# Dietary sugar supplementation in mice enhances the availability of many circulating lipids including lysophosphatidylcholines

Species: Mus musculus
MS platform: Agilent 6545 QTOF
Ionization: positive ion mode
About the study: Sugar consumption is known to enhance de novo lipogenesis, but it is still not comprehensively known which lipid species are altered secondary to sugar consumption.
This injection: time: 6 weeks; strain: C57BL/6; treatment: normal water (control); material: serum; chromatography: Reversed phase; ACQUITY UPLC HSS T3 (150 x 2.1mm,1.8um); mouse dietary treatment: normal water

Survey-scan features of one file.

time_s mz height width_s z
1383 844.7 2.0e4 7 1
1383 997.8 8.7e3 5 1
1383 970.8 1.6e5 4 1
1383 1040.9 1.3e4 5 1
1383 914.8 6.2e3 7 1
1383 1054.9 3.8e3 5 1
1384 975.7 5.5e3 5 1
1384 976.7 3.3e3 5 1
1385 873.8 2.3e3 4 -
1385 967.9 1.7e4 2 1
1386 875.7 5.5e3 12 1
1386 908.8 2.4e3 2 -
1387 901.7 7.8e3 4 -
1388 896.8 2.2e5 6 1
1388 966.9 4.2e4 6 1
1388 980.9 1.1e4 6 1
1388 944.8 2.8e3 2 -
1388 870.8 1.3e5 10 1
1388 940.8 3.1e4 10 1
1388 954.9 7.9e3 6 1
1389 925.7 2.0e4 15 1
1389 920.8 6.6e5 5 1
1389 990.9 1.2e5 5 1
1389 1004.9 2.9e4 5 1
1390 908.8 8.1e3 6 1
1390 954.9 7.5e3 6 -
1390 942.8 5.0e3 12 -
1390 970.8 3.4e3 3 -
1391 946.8 3.2e5 6 1
1391 1016.9 4.3e4 5 1
1391 1030.9 1.1e4 6 1
1391 934.8 2.1e3 5 -
1393 951.7 1.2e4 6 1
1393 972.8 1.0e4 6 1
1394 858.8 5.3e3 5 1
1395 928.8 2.1e3 6 1
1397 908.8 2.7e3 3 -
1397 884.8 3.5e3 7 1
1398 908.8 2.2e3 3 -
1399 901.7 1.4e4 7 1
1400 820.7 9.1e3 2 -
1400 922.8 3.3e5 6 1
1400 966.9 5.8e4 5 1
1400 980.9 1.5e4 6 1
1400 927.7 1.4e4 7 1
1400 1006.9 1.4e4 6 1
1400 934.8 4.0e3 6 1
1401 896.8 3.1e5 6 1
1401 992.9 5.2e4 6 1
1401 890.8 4.0e3 5 1
1402 820.7 1.2e4 3 1
1402 851.7 4.0e3 4 1
1403 916.8 3.0e4 4 1
1403 930.9 8.7e3 4 1
1403 846.8 1.3e5 4 1
1405 877.7 1.9e4 6 1
1405 575.5 2.5e3 6 1
1406 872.8 1.1e6 5 1
1406 942.9 2.9e5 5 1
1406 956.9 7.3e4 5 1
1406 928.8 4.3e3 5 1
1407 898.8 3.4e5 6 1
1408 968.9 7.4e4 5 1
1408 982.9 1.7e4 5 1
1409 923.8 2.1e5 5 1
1409 992.9 4.3e4 4 1
1409 1006.9 1.1e4 5 1
1409 927.7 9.5e3 4 1
1409 910.8 4.7e3 6 1
1410 948.8 1.4e5 5 1
1411 1018.9 1.5e4 5 1
1411 1032.9 4.5e3 6 1
1412 953.8 6.9e3 5 1
1412 974.8 6.2e3 6 1
1412 904.8 2.2e3 6 1
1413 834.8 6.3e3 5 1
1413 930.9 4.1e3 5 1
1414 860.8 1.2e4 5 1
1417 886.8 1.1e4 6 1
1417 942.9 4.7e3 5 -
1417 957.9 2.9e3 4 -
1417 903.7 9.4e3 5 1
1418 898.8 1.2e5 5 1
1418 929.8 8.5e3 6 1
1418 1008.9 5.4e3 7 1
1419 924.8 1.3e5 7 1
1419 994.9 2.0e4 6 1
1419 849.8 2.0e4 2 -
1419 951.8 1.0e4 7 1
1420 892.8 4.2e3 5 1
1420 1143.0 2.1e3 4 1
1420 822.8 1.1e4 4 1
1421 853.7 5.4e3 4 1
1421 875.8 2.9e5 2 -
1423 848.8 2.5e5 5 1
1423 918.9 6.3e4 5 1
1423 932.9 1.4e4 5 1
1423 577.5 2.2e3 6 -
1424 874.8 1.2e6 5 1
1424 944.9 3.2e5 5 1
